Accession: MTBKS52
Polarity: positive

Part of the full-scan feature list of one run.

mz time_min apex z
145.930 2.71 1.3e1 -
115.960 2.72 1.2e1 -
173.129 2.73 2.0e1 -
116.074 2.73 9.1e0 -
111.019 2.74 2.1e1 -
246.144 2.76 2.9e1 -
158.077 2.76 1.6e1 -
171.026 2.77 2.1e1 -
404.150 2.77 4.2e1 -
308.087 2.77 3.6e1 -
516.227 2.78 1.4e1 -
111.984 2.78 1.2e1 -
243.137 2.79 1.4e1 -
186.955 2.80 2.5e1 -
143.961 2.84 8.6e0 -
233.150 2.85 5.1e1 -
130.967 2.86 3.7e1 -
132.103 2.87 3.0e1 -
117.937 2.87 1.4e1 -
145.935 2.89 1.7e1 -
112.017 2.89 1.2e1 -
186.959 2.90 2.5e1 -
229.157 2.91 2.5e1 -
116.072 2.92 8.1e0 -
128.951 2.93 4.3e1 -
343.211 2.93 1.1e1 -
319.135 2.93 4.5e1 -
135.100 2.93 2.4e1 -
114.971 2.93 9.1e0 -
159.962 2.94 1.3e1 -
112.958 2.95 1.3e1 -
128.953 2.97 4.4e1 -
112.015 2.98 1.2e1 -
186.956 3.01 2.2e1 -
130.964 3.02 3.7e1 -
114.968 3.04 1.0e1 -
115.073 3.04 3.5e1 -
450.153 3.04 2.8e1 -
117.937 3.05 9.1e0 -
450.146 3.09 3.5e1 -
229.152 3.12 6.1e1 1
116.071 3.12 9.1e0 -
379.137 3.13 9.3e0 -
111.021 3.15 2.5e1 -
111.977 3.15 1.3e1 -
112.962 3.16 8.1e0 -
114.972 3.17 9.1e0 -
223.110 3.19 1.8e1 -
159.091 3.20 2.5e1 -
209.088 3.20 1.8e1 -
574.229 3.20 1.7e1 -
207.066 3.23 4.3e1 -
443.027 3.23 2.1e1 -
115.965 3.23 1.0e1 -
411.076 3.24 1.7e1 -
128.954 3.26 3.1e1 -
562.234 3.26 4.6e1 -
128.948 3.26 3.4e1 -
115.074 3.26 1.6e1 -
363.120 3.27 1.1e1 -
374.227 3.30 1.7e1 -
338.088 3.31 3.5e1 -
205.088 3.31 3.1e1 -
102.092 3.31 2.3e1 -
110.019 3.31 1.0e1 -
277.117 3.32 1.5e1 -
143.952 3.32 8.1e0 -
757.201 3.35 6.1e1 -
112.956 3.35 1.0e1 -
222.115 3.36 4.2e1 -
159.965 3.38 8.1e0 -
599.154 3.39 2.5e1 -
114.094 3.39 1.6e1 -
130.010 3.39 8.2e0 -
113.964 3.41 6.0e1 -
111.019 3.41 2.5e1 -
236.091 3.42 2.7e1 -
186.950 3.42 2.3e1 -
341.135 3.42 1.7e1 -
339.106 3.42 1.2e1 -
147.045 3.44 3.0e1 -
159.959 3.46 1.4e1 -
114.961 3.47 8.1e0 -
787.217 3.48 5.2e1 -
100.507 3.48 9.0e0 -
186.959 3.49 2.4e1 -
112.017 3.51 1.1e1 -
128.951 3.52 4.1e1 -
112.961 3.52 1.0e1 -
130.967 3.53 4.4e1 -
114.975 3.53 9.5e0 -
111.021 3.53 2.8e1 -
163.095 3.55 4.9e1 -
457.107 3.55 3.4e1 -
705.203 3.55 1.0e1 -
117.089 3.56 5.1e1 -
743.201 3.56 3.9e1 -
703.199 3.56 2.8e1 -
112.021 3.56 8.1e0 -
130.968 3.57 3.9e1 -
115.967 3.59 1.1e1 -
111.988 3.59 8.1e0 -
607.596 3.60 6.1e1 2
597.147 3.60 3.5e1 -
614.145 3.60 2.8e1 -
579.123 3.61 6.1e1 -
1215.223 3.61 5.4e1 -
603.131 3.61 4.9e1 -
634.054 3.61 4.5e1 -
609.109 3.61 2.4e1 -
1794.328 3.61 1.4e1 -
667.112 3.62 1.0e1 -
145.930 3.63 1.0e1 -
100.504 3.64 1.0e1 -
114.970 3.64 9.1e0 -
111.019 3.65 2.6e1 -
565.148 3.65 1.5e1 -
449.109 3.66 4.6e1 -
411.189 3.67 1.7e1 -
427.178 3.67 8.1e0 -
158.002 3.68 1.4e1 -
147.045 3.70 3.5e1 -
111.983 3.70 1.4e1 -
401.160 3.70 4.9e1 -
102.094 3.70 1.4e1 -
110.020 3.71 1.1e1 -
145.936 3.71 1.0e1 -
265.152 3.78 4.8e1 -
452.169 3.78 2.3e1 -
102.090 3.78 2.1e1 -
141.961 3.79 4.6e1 -
111.017 3.80 2.2e1 -
114.975 3.80 1.2e1 -
608.103 3.81 4.9e1 -
1795.358 3.81 2.2e1 -
724.041 3.81 2.1e1 -
586.910 3.81 8.1e0 -
115.966 3.81 1.0e1 -
341.142 3.81 8.1e0 -
177.055 3.82 1.4e1 -
338.548 3.83 2.5e1 -
141.958 3.84 3.6e1 -
111.019 3.84 2.5e1 -
406.161 3.85 2.8e1 -
318.032 3.85 2.2e1 -
102.086 3.85 1.3e1 -
607.589 3.86 3.6e1 -
1215.210 3.86 5.5e1 -
1741.418 3.86 4.5e1 -
359.098 3.87 9.1e0 -
422.155 3.88 6.2e1 -
548.134 3.89 5.0e1 -
1709.445 3.89 3.3e1 -
619.076 3.89 3.1e1 -
302.203 3.89 1.6e1 -
588.148 3.89 1.2e1 -
591.593 3.90 2.4e1 -
708.059 3.90 1.2e1 -
1229.230 3.91 2.2e1 -
1230.184 3.91 1.1e1 -
209.151 3.91 6.1e1 -
1276.210 3.92 3.7e1 -
616.129 3.92 2.6e1 -
545.035 3.93 3.0e1 -
447.093 3.93 2.8e1 -
650.097 3.93 1.2e1 -
627.146 3.94 3.7e1 -
615.339 3.94 1.4e1 -
110.018 3.97 1.5e1 -
130.966 3.98 4.4e1 -
128.950 3.98 4.1e1 -
111.016 3.98 2.6e1 -
552.298 3.98 2.1e1 -
291.174 3.99 4.6e1 -
102.013 3.99 1.1e1 -
338.059 3.99 1.1e1 -
113.962 4.00 5.3e1 -
102.093 4.00 1.5e1 -
154.995 4.00 1.4e1 -
227.093 4.00 1.1e1 -
141.956 4.01 4.3e1 -
111.019 4.01 2.7e1 -
186.957 4.01 2.0e1 -
111.984 4.01 1.5e1 -
112.016 4.01 1.4e1 -
610.262 4.02 4.7e1 -
227.161 4.02 2.8e1 -
158.001 4.02 1.9e1 -
463.221 4.02 1.1e1 -
272.110 4.03 3.7e1 -
127.076 4.03 3.3e1 -
145.933 4.03 1.0e1 -
435.277 4.03 8.1e0 -
416.229 4.04 1.7e1 -
186.952 4.06 2.9e1 -
569.184 4.07 1.7e1 -
957.127 4.08 5.6e1 -
481.971 4.09 2.9e1 -
438.996 4.09 2.4e1 -
612.164 4.10 5.5e1 -
